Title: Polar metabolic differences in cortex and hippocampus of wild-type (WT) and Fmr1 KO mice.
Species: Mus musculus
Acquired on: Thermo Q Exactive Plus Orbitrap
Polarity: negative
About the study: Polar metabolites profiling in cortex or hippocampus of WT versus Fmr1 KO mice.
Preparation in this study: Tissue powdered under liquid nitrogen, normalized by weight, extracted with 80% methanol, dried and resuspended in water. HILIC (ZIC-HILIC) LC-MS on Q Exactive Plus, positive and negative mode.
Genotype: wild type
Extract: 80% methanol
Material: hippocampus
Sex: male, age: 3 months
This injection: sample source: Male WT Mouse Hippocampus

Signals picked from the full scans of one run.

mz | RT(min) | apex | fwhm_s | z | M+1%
462.174 | 4.67 | 3.0e5 | 16 | 1 | 19
91.029 | 4.70 | 1.3e5 | 6 | - | -
213.149 | 4.70 | 3.2e4 | 14 | - | -
470.159 | 4.70 | 3.1e4 | 16 | - | -
124.006 | 4.70 | 3.1e4 | 25 | - | -
142.050 | 4.77 | 9.7e4 | 33 | - | -
305.037 | 4.77 | 9.5e4 | 25 | - | -
180.033 | 4.77 | 9.3e4 | 52 | - | -
79.956 | 4.77 | 5.2e4 | 9 | - | -
111.015 | 4.77 | 4.6e4 | 10 | - | -
140.034 | 4.77 | 3.6e4 | 25 | - | -
410.088 | 4.79 | 3.2e5 | 17 | 1 | 15
132.056 | 4.79 | 2.7e5 | 14 | - | -
109.039 | 4.79 | 2.0e5 | 7 | - | -
130.050 | 4.79 | 1.7e5 | 33 | - | -
147.044 | 4.79 | 1.2e5 | 20 | - | -
148.050 | 4.79 | 8.3e4 | 6 | - | -
190.017 | 4.79 | 8.2e4 | 20 | - | -
179.016 | 4.79 | 6.5e4 | 10 | - | -
146.071 | 4.79 | 4.9e4 | 13 | - | -
173.008 | 4.79 | 4.4e4 | 20 | - | -
413.168 | 4.79 | 4.3e4 | 35 | - | -
187.061 | 4.79 | 3.9e4 | 7 | - | -
167.016 | 4.79 | 3.6e4 | 14 | - | -
210.078 | 4.79 | 3.0e4 | 12 | - | -
112.076 | 4.79 | 3.0e4 | 20 | - | -
149.046 | 4.79 | 3.0e4 | 6 | - | -
201.113 | 4.79 | 2.9e4 | 27 | - | -
408.141 | 4.80 | 3.2e5 | 16 | 1 | 21
143.107 | 4.82 | 2.9e5 | 13 | - | -
90.008 | 4.82 | 1.8e5 | 12 | - | -
190.072 | 4.82 | 6.2e4 | 49 | - | -
569.254 | 4.82 | 5.6e4 | 29 | - | -
113.023 | 4.82 | 5.5e4 | 29 | - | -
107.049 | 4.82 | 4.9e4 | 114 | - | -
122.024 | 4.82 | 3.5e4 | 22 | - | -
317.285 | 4.82 | 3.5e4 | 81 | - | -
434.088 | 4.82 | 3.4e4 | 16 | 1 | 40
216.088 | 4.82 | 2.9e4 | 7 | - | -
280.042 | 4.82 | 4.8e4 | 23 | - | -
129.091 | 4.84 | 2.3e5 | 13 | - | -
189.003 | 4.84 | 1.1e5 | 39 | - | -
281.018 | 4.84 | 5.7e4 | 25 | - | -
327.024 | 4.84 | 5.2e4 | 16 | - | -
112.039 | 4.84 | 4.5e4 | 33 | - | -
169.061 | 4.84 | 4.1e4 | 26 | - | -
166.011 | 4.84 | 3.9e4 | 9 | - | -
189.077 | 4.84 | 3.3e4 | 7 | - | -
591.106 | 4.84 | 3.3e4 | 19 | - | -
123.901 | 4.84 | 3.2e4 | 35 | - | -
531.097 | 4.85 | 6.5e4 | 17 | - | -
281.036 | 4.87 | 1.8e5 | 21 | 1 | 11
509.114 | 4.87 | 1.5e5 | 14 | 1 | 20
135.044 | 4.87 | 1.3e5 | 20 | - | -
454.150 | 4.87 | 8.8e4 | 23 | - | -
425.014 | 4.87 | 8.2e4 | 33 | - | -
481.194 | 4.87 | 7.4e4 | 31 | - | -
433.106 | 4.87 | 5.7e4 | 19 | 1 | 27
79.956 | 4.87 | 5.7e4 | 6 | - | -
167.017 | 4.87 | 4.4e4 | 6 | - | -
152.034 | 4.87 | 4.1e4 | 19 | - | -
199.097 | 4.87 | 3.7e4 | 16 | - | -
444.069 | 4.87 | 3.1e4 | 17 | - | -
525.088 | 4.87 | 3.1e4 | 16 | 1 | 18
341.039 | 4.87 | 2.9e4 | 26 | - | -
583.270 | 4.87 | 2.9e4 | 30 | - | -
494.122 | 4.87 | 1.4e5 | 20 | - | -
432.107 | 4.87 | 3.4e4 | 26 | - | -
196.028 | 4.89 | 1.9e5 | 22 | - | -
178.008 | 4.89 | 1.1e5 | 16 | - | -
163.039 | 4.89 | 9.7e4 | 22 | - | -
179.016 | 4.89 | 8.2e4 | 6 | - | -
200.056 | 4.89 | 7.7e4 | 26 | - | -
112.016 | 4.89 | 6.6e4 | 23 | - | -
555.239 | 4.89 | 5.4e4 | 31 | - | -
215.128 | 4.89 | 4.3e4 | 63 | - | -
121.028 | 4.91 | 2.8e5 | 9 | 1 | 8
82.953 | 4.91 | 1.2e5 | 16 | - | -
172.141 | 4.91 | 3.6e4 | 13 | - | -
327.085 | 4.91 | 3.6e4 | 33 | - | -
145.013 | 4.91 | 3.6e4 | 23 | - | -
151.039 | 4.91 | 3.6e4 | 29 | - | -
161.008 | 4.91 | 2.9e4 | 36 | - | -
156.066 | 4.94 | 2.0e5 | 38 | - | -
422.088 | 4.94 | 1.7e5 | 20 | - | -
110.024 | 4.94 | 8.8e4 | 27 | - | -
150.022 | 4.94 | 8.7e4 | 26 | - | -
106.980 | 4.94 | 6.8e4 | 27 | - | -
84.950 | 4.94 | 4.5e4 | 16 | - | -
111.015 | 4.94 | 4.0e4 | 12 | - | -
283.042 | 4.94 | 3.4e4 | 23 | - | -
213.143 | 4.94 | 3.0e4 | 52 | - | -
80.964 | 4.96 | 9.2e4 | 50 | - | -
103.998 | 4.96 | 4.4e4 | 56 | - | -
140.071 | 4.96 | 4.2e4 | 97 | - | -
90.008 | 4.99 | 2.2e5 | 88 | - | -
279.068 | 4.99 | 8.4e4 | 10 | 1 | 16
232.924 | 4.99 | 5.5e4 | 6 | - | -
88.996 | 4.99 | 4.6e4 | 6 | - | -
364.107 | 4.99 | 3.1e4 | 3 | - | -
178.024 | 5.01 | 8.7e4 | 22 | - | -
342.083 | 5.01 | 8.6e4 | 16 | - | -
79.956 | 5.01 | 5.8e4 | 9 | - | -
84.008 | 5.01 | 3.4e4 | 66 | - | -
423.091 | 5.01 | 3.0e4 | 18 | - | -
423.065 | 5.01 | 5.6e4 | 13 | - | -
401.083 | 5.03 | 1.8e5 | 15 | 1 | 15
340.083 | 5.03 | 1.5e5 | 16 | - | -
199.999 | 5.03 | 7.5e4 | 23 | - | -
178.042 | 5.03 | 3.8e4 | 6 | - | -
333.094 | 5.03 | 3.7e4 | 16 | - | -
199.097 | 5.03 | 3.0e4 | 6 | - | -
103.039 | 5.06 | 2.1e5 | 49 | - | -
133.051 | 5.06 | 8.5e4 | 10 | - | -
201.057 | 5.06 | 7.7e4 | 31 | - | -
245.078 | 5.06 | 5.4e4 | 22 | - | -
162.066 | 5.06 | 4.9e4 | 9 | - | -
178.028 | 5.06 | 4.1e4 | 20 | - | -
108.055 | 5.06 | 3.5e4 | 7 | - | -
111.055 | 5.06 | 3.1e4 | 7 | - | -
92.024 | 5.08 | 3.1e5 | 9 | - | -
157.051 | 5.08 | 1.4e5 | 17 | - | -
118.040 | 5.08 | 1.4e5 | 13 | - | -
328.045 | 5.08 | 1.1e5 | 27 | - | -
336.039 | 5.08 | 4.4e4 | 12 | - | -
90.970 | 5.08 | 4.1e4 | 71 | - | -
100.039 | 5.08 | 3.9e4 | 45 | - | -
404.131 | 5.09 | 6.7e4 | 26 | - | -
379.101 | 5.11 | 2.9e5 | 16 | 1 | 20
89.020 | 5.11 | 2.4e5 | 6 | - | -
71.012 | 5.11 | 1.2e5 | 12 | - | -
89.050 | 5.11 | 1.1e5 | 7 | - | -
229.052 | 5.11 | 3.9e4 | 16 | - | -
437.068 | 5.11 | 7.5e4 | 17 | - | -
89.020 | 5.13 | 2.7e5 | 10 | - | -
77.968 | 5.13 | 4.5e4 | 6 | - | -
149.060 | 5.13 | 3.3e4 | 23 | - | -
131.035 | 5.15 | 2.0e5 | 6 | - | -
148.051 | 5.15 | 1.8e5 | 6 | - | -
171.067 | 5.15 | 1.7e5 | 13 | - | -
130.040 | 5.15 | 1.7e5 | 7 | - | -
121.051 | 5.15 | 1.6e5 | 7 | - | -
122.035 | 5.15 | 1.5e5 | 6 | - | -
89.028 | 5.15 | 1.4e5 | 6 | - | -
136.050 | 5.15 | 1.2e5 | 7 | - | -
150.066 | 5.15 | 1.2e5 | 6 | - | -
147.067 | 5.15 | 1.2e5 | 6 | - | -
144.056 | 5.15 | 1.0e5 | 7 | - | -
163.061 | 5.15 | 1.0e5 | 7 | - | -
186.078 | 5.15 | 9.1e4 | 4 | - | -
124.050 | 5.15 | 8.6e4 | 7 | - | -
110.035 | 5.15 | 8.4e4 | 4 | - | -
137.034 | 5.15 | 7.9e4 | 24 | - | -
189.077 | 5.15 | 7.5e4 | 11 | - | -
93.008 | 5.15 | 7.4e4 | 10 | - | -
162.066 | 5.15 | 7.4e4 | 6 | - | -
146.071 | 5.15 | 6.1e4 | 6 | - | -
187.061 | 5.15 | 5.3e4 | 11 | - | -
96.055 | 5.15 | 5.2e4 | 6 | - | -
225.089 | 5.15 | 5.1e4 | 4 | - | -
213.089 | 5.15 | 4.9e4 | 4 | - | -
123.019 | 5.15 | 4.6e4 | 6 | - | -
198.078 | 5.15 | 4.6e4 | 4 | - | -
228.089 | 5.15 | 4.5e4 | 4 | - | -
96.008 | 5.15 | 3.7e4 | 6 | - | -
166.061 | 5.15 | 3.4e4 | 10 | - | -
239.105 | 5.15 | 3.3e4 | 4 | - | -
213.149 | 5.15 | 2.9e4 | 13 | - | -
135.024 | 5.18 | 8.3e4 | 9 | - | -
135.034 | 5.18 | 6.6e4 | 11 | - | -
96.968 | 5.18 | 5.4e4 | 40 | - | -
281.126 | 5.18 | 4.1e4 | 13 | 1 | 10
144.110 | 5.18 | 4.0e4 | 20 | - | -
331.008 | 5.18 | 3.3e4 | 17 | - | -
293.039 | 5.18 | 3.0e4 | 13 | - | -
187.032 | 5.20 | 8.8e4 | 9 | - | -
337.016 | 5.20 | 6.2e4 | 17 | 1 | 29
213.143 | 5.20 | 3.2e4 | 9 | - | -
318.082 | 5.20 | 3.1e4 | 14 | - | -
72.992 | 5.20 | 2.9e4 | 6 | - | -
315.034 | 5.21 | 1.6e5 | 17 | 1 | 13
188.060 | 5.23 | 3.1e5 | 17 | - | -
121.028 | 5.23 | 2.9e5 | 30 | - | -
136.027 | 5.23 | 1.7e5 | 19 | - | -
309.026 | 5.23 | 1.0e5 | 14 | 1 | 18
346.119 | 5.23 | 8.7e4 | 17 | - | -
133.030 | 5.23 | 4.7e4 | 27 | - | -
324.075 | 5.23 | 3.4e4 | 20 | - | -
74.989 | 5.23 | 3.2e4 | 59 | - | -
451.073 | 5.23 | 4.9e4 | 14 | 1 | 27
226.083 | 5.23 | 4.8e4 | 21 | - | -
129.091 | 5.25 | 2.6e5 | 16 | - | -
89.015 | 5.25 | 2.3e5 | 10 | - | -
350.109 | 5.25 | 1.2e5 | 27 | 1 | 15
197.005 | 5.25 | 9.9e4 | 26 | - | -
172.986 | 5.25 | 9.1e4 | 20 | - | -
258.079 | 5.25 | 7.2e4 | 19 | 1 | 8
203.103 | 5.25 | 6.6e4 | 21 | - | -
162.022 | 5.25 | 5.4e4 | 21 | - | -
175.010 | 5.25 | 5.0e4 | 26 | - | -
220.008 | 5.25 | 4.4e4 | 4 | - | -
223.028 | 5.25 | 4.1e4 | 17 | - | -
135.944 | 5.25 | 4.0e4 | 50 | - | -
213.008 | 5.25 | 3.8e4 | 6 | - | -
194.905 | 5.25 | 3.8e4 | 7 | - | -
162.957 | 5.25 | 3.6e4 | 52 | - | -
329.037 | 5.25 | 6.6e4 | 11 | - | -
89.032 | 5.27 | 1.9e5 | 7 | - | -
169.097 | 5.27 | 1.5e5 | 231 | - | -
226.968 | 5.27 | 4.7e4 | 17 | - | -
137.060 | 5.27 | 4.7e4 | 27 | - | -
360.072 | 5.27 | 4.3e4 | 30 | 1 | 10
220.178 | 5.27 | 3.9e4 | 6 | - | -
496.168 | 5.27 | 2.9e4 | 14 | - | -
89.050 | 5.30 | 2.8e5 | 11 | - | -
269.979 | 5.30 | 2.8e5 | 20 | - | -
91.039 | 5.30 | 2.1e5 | 24 | - | -
135.025 | 5.30 | 7.0e4 | 13 | - | -
202.108 | 5.30 | 3.5e4 | 6 | - | -
330.131 | 5.30 | 3.1e4 | 29 | - | -
71.012 | 5.32 | 2.4e5 | 24 | - | -
88.997 | 5.32 | 2.0e5 | 4 | - | -
120.055 | 5.32 | 1.6e5 | 7 | - | -
134.035 | 5.32 | 1.3e5 | 4 | - | -
163.061 | 5.32 | 1.1e5 | 6 | - | -
107.043 | 5.32 | 9.5e4 | 4 | - | -
192.001 | 5.32 | 9.0e4 | 19 | - | -
217.035 | 5.32 | 8.4e4 | 21 | - | -
114.023 | 5.32 | 7.3e4 | 17 | - | -
258.921 | 5.32 | 6.2e4 | 12 | - | -
290.983 | 5.32 | 5.8e4 | 10 | - | -
93.008 | 5.32 | 4.1e4 | 6 | - | -
366.963 | 5.32 | 3.6e4 | 14 | - | -
99.007 | 5.32 | 3.2e4 | 10 | - | -
336.899 | 5.32 | 3.0e4 | 20 | - | -
686.142 | 5.32 | 1.2e5 | 52 | - | -
192.997 | 5.34 | 3.1e5 | 20 | - | -
115.020 | 5.34 | 2.9e5 | 20 | - | -
188.048 | 5.34 | 1.0e5 | 14 | - | -
925.717 | 5.34 | 3.5e4 | 16 | - | -
272.979 | 5.34 | 3.4e4 | 17 | - | -
78.958 | 5.34 | 3.3e4 | 58 | - | -
124.039 | 5.34 | 3.3e4 | 6 | - | -
425.094 | 5.37 | 1.6e5 | 10 | 1 | 17
223.039 | 5.37 | 1.2e5 | 17 | 1 | 19
289.986 | 5.37 | 6.5e4 | 20 | - | -
348.953 | 5.37 | 5.0e4 | 21 | - | -
211.008 | 5.37 | 4.9e4 | 16 | - | -
97.149 | 5.37 | 4.4e4 | 14 | - | -
291.089 | 5.37 | 3.9e4 | 15 | - | -
287.990 | 5.37 | 1.7e5 | 16 | - | -
271.975 | 5.37 | 1.2e5 | 21 | - | -
447.076 | 5.37 | 3.7e4 | 12 | - | -
687.145 | 5.37 | 3.1e4 | 25 | - | -
272.972 | 5.39 | 8.1e4 | 17 | - | -
342.567 | 5.39 | 7.5e4 | 56 | 2 | 55
135.944 | 5.39 | 4.5e4 | 19 | - | -
88.996 | 5.42 | 2.8e5 | 4 | - | -
89.050 | 5.42 | 2.5e5 | 13 | - | -
89.039 | 5.42 | 5.1e4 | 6 | - | -
149.060 | 5.42 | 3.2e4 | 32 | - | -
83.024 | 5.44 | 2.9e5 | 9 | - | -
145.051 | 5.44 | 2.8e5 | 6 | - | -
129.018 | 5.44 | 2.0e5 | 72 | - | -
121.051 | 5.44 | 1.4e5 | 7 | - | -
131.035 | 5.44 | 1.2e5 | 9 | - | -
150.066 | 5.44 | 1.1e5 | 13 | - | -
130.040 | 5.44 | 9.4e4 | 6 | - | -
148.051 | 5.44 | 9.1e4 | 17 | - | -
124.050 | 5.44 | 7.7e4 | 7 | - | -
162.066 | 5.44 | 6.9e4 | 6 | - | -
213.078 | 5.44 | 6.8e4 | 102 | - | -
167.057 | 5.44 | 6.5e4 | 14 | - | -
114.018 | 5.44 | 5.1e4 | 9 | - | -
89.037 | 5.44 | 4.9e4 | 10 | - | -
372.105 | 5.44 | 4.5e4 | 13 | - | -
74.992 | 5.44 | 4.4e4 | 10 | - | -
146.071 | 5.44 | 4.2e4 | 6 | - | -
147.029 | 5.44 | 3.7e4 | 14 | - | -
461.079 | 5.44 | 6.7e4 | 11 | 1 | 28
89.031 | 5.46 | 2.4e5 | 9 | - | -
193.071 | 5.46 | 1.3e5 | 17 | - | -
235.039 | 5.46 | 9.6e4 | 21 | - | -
172.061 | 5.46 | 8.3e4 | 34 | - | -
189.131 | 5.46 | 4.5e4 | 146 | - | -
137.060 | 5.46 | 3.4e4 | 7 | - | -
170.081 | 5.46 | 3.1e4 | 9 | - | -
365.091 | 5.49 | 3.0e5 | 14 | 1 | 15
233.083 | 5.49 | 5.1e4 | 14 | - | -
201.113 | 5.49 | 4.1e4 | 50 | - | -
364.095 | 5.51 | 8.0e4 | 14 | - | -
261.079 | 5.51 | 5.6e4 | 19 | - | -
470.189 | 5.51 | 4.8e4 | 16 | 1 | 23
164.115 | 5.51 | 4.7e4 | 128 | - | -
182.988 | 5.51 | 3.7e4 | 33 | - | -
196.072 | 5.53 | 7.7e4 | 31 | - | -
247.063 | 5.53 | 3.9e4 | 11 | - | -
231.098 | 5.53 | 3.7e4 | 27 | - | -
492.171 | 5.53 | 3.6e4 | 15 | - | -
130.050 | 5.53 | 3.3e4 | 78 | - | -
198.954 | 5.53 | 3.0e4 | 19 | - | -
169.085 | 5.53 | 2.9e4 | 6 | - | -
130.040 | 5.56 | 1.2e5 | 6 | - | -
131.035 | 5.56 | 1.2e5 | 6 | - | -
118.040 | 5.56 | 1.0e5 | 14 | - | -
89.051 | 5.56 | 6.8e4 | 14 | - | -
147.066 | 5.56 | 5.3e4 | 9 | - | -
186.078 | 5.56 | 4.7e4 | 9 | - | -
107.043 | 5.56 | 4.5e4 | 9 | - | -
144.056 | 5.56 | 4.4e4 | 9 | - | -
738.271 | 5.56 | 4.2e4 | 11 | 1 | 42
919.487 | 5.56 | 3.9e4 | 14 | - | -
302.000 | 5.56 | 3.5e4 | 14 | - | -
177.077 | 5.56 | 3.1e4 | 9 | - | -
135.044 | 5.56 | 2.9e4 | 17 | - | -
129.018 | 5.58 | 2.4e5 | 6 | 1 | 8
208.072 | 5.58 | 5.6e4 | 20 | - | -
760.253 | 5.58 | 5.3e4 | 14 | - | -
307.105 | 5.58 | 5.2e4 | 14 | - | -
146.071 | 5.58 | 4.2e4 | 7 | - | -
281.089 | 5.58 | 3.9e4 | 17 | - | -
135.025 | 5.58 | 3.9e4 | 9 | - | -
162.066 | 5.58 | 3.8e4 | 9 | - | -
198.078 | 5.58 | 3.5e4 | 9 | - | -
306.058 | 5.61 | 3.6e4 | 14 | - | -
485.164 | 5.61 | 3.3e4 | 15 | - | -
202.108 | 5.61 | 3.1e4 | 16 | - | -
237.091 | 5.61 | 3.2e4 | 20 | - | -
709.018 | 5.63 | 5.4e4 | 24 | - | -
266.933 | 5.63 | 3.7e4 | 14 | - | -
351.056 | 5.63 | 3.5e4 | 30 | - | -
121.028 | 5.65 | 2.8e5 | 7 | - | -
182.048 | 5.65 | 4.6e4 | 19 | - | -
162.957 | 5.65 | 4.4e4 | 61 | - | -
267.122 | 5.65 | 3.0e4 | 6 | - | -
267.097 | 5.66 | 4.5e4 | 18 | - | -
322.114 | 5.68 | 1.3e5 | 26 | - | -
357.089 | 5.68 | 1.1e5 | 40 | - | -
308.081 | 5.68 | 6.5e4 | 23 | - | -
199.097 | 5.68 | 2.9e4 | 13 | - | -
267.216 | 5.68 | 4.5e4 | 5 | - | -
825.219 | 5.70 | 8.0e4 | 20 | 1 | 43
135.035 | 5.70 | 5.7e4 | 19 | - | -
135.024 | 5.70 | 5.4e4 | 6 | - | -
307.053 | 5.70 | 4.7e4 | 32 | - | -
478.161 | 5.71 | 1.3e5 | 33 | 1 | 23
396.116 | 5.71 | 1.1e5 | 27 | - | -
136.050 | 5.73 | 1.0e5 | 17 | - | -
542.144 | 5.73 | 9.4e4 | 20 | - | -
847.200 | 5.73 | 8.4e4 | 26 | 1 | 40
139.050 | 5.73 | 5.4e4 | 19 | - | -
100.039 | 5.73 | 5.0e4 | 75 | - | -
135.034 | 5.73 | 5.0e4 | 22 | - | -
590.195 | 5.73 | 3.5e4 | 22 | - | -
122.032 | 5.73 | 3.1e4 | 130 | - | -
105.045 | 5.75 | 1.0e5 | 22 | - | -
305.029 | 5.75 | 7.5e4 | 30 | - | -
135.025 | 5.75 | 5.3e4 | 17 | - | -
146.071 | 5.75 | 4.6e4 | 12 | - | -
201.077 | 5.75 | 3.7e4 | 14 | - | -
186.114 | 5.75 | 3.6e4 | 37 | - | -
267.054 | 5.75 | 8.1e4 | 20 | - | -
558.140 | 5.77 | 1.6e5 | 24 | 1 | 20
803.236 | 5.77 | 7.4e4 | 20 | - | -
293.070 | 5.77 | 5.1e4 | 23 | - | -
176.056 | 5.77 | 4.4e4 | 30 | - | -
863.172 | 5.77 | 2.9e4 | 14 | - | -
270.081 | 5.78 | 3.3e4 | 21 | - | -
573.110 | 5.80 | 9.3e4 | 26 | - | -
290.059 | 5.80 | 5.7e4 | 34 | - | -
418.098 | 5.80 | 5.5e4 | 30 | 1 | 21
365.050 | 5.80 | 4.0e4 | 25 | - | -
145.051 | 5.82 | 2.3e5 | 16 | - | -
131.035 | 5.82 | 1.5e5 | 7 | - | -
118.040 | 5.82 | 1.2e5 | 17 | - | -
157.051 | 5.82 | 1.1e5 | 23 | - | -
121.051 | 5.82 | 1.1e5 | 22 | - | -
134.035 | 5.82 | 9.6e4 | 22 | - | -
123.055 | 5.82 | 9.0e4 | 27 | - | -
146.965 | 5.82 | 7.6e4 | 17 | - | -
455.153 | 5.82 | 5.4e4 | 21 | - | -
144.056 | 5.82 | 5.1e4 | 22 | - | -
235.953 | 5.82 | 5.1e4 | 16 | - | -
173.046 | 5.82 | 4.7e4 | 14 | - | -
184.062 | 5.82 | 4.3e4 | 17 | - | -
187.062 | 5.82 | 4.2e4 | 20 | - | -
146.035 | 5.82 | 3.7e4 | 16 | - | -
313.931 | 5.83 | 3.0e4 | 14 | - | -
352.051 | 5.85 | 1.7e5 | 16 | 1 | 18
130.040 | 5.85 | 9.8e4 | 23 | - | -
160.051 | 5.85 | 3.0e4 | 6 | - | -
210.078 | 5.85 | 3.0e4 | 9 | - | -
153.991 | 5.85 | 2.9e4 | 35 | - | -
131.009 | 5.85 | 2.9e4 | 14 | - | -
155.009 | 5.87 | 1.9e5 | 20 | - | -
230.103 | 5.87 | 3.8e4 | 25 | - | -
247.046 | 5.87 | 3.0e4 | 13 | - | -
527.002 | 5.87 | 3.0e4 | 19 | - | -
150.038 | 5.87 | 2.9e4 | 16 | - | -
109.039 | 5.89 | 2.9e5 | 20 | - | -
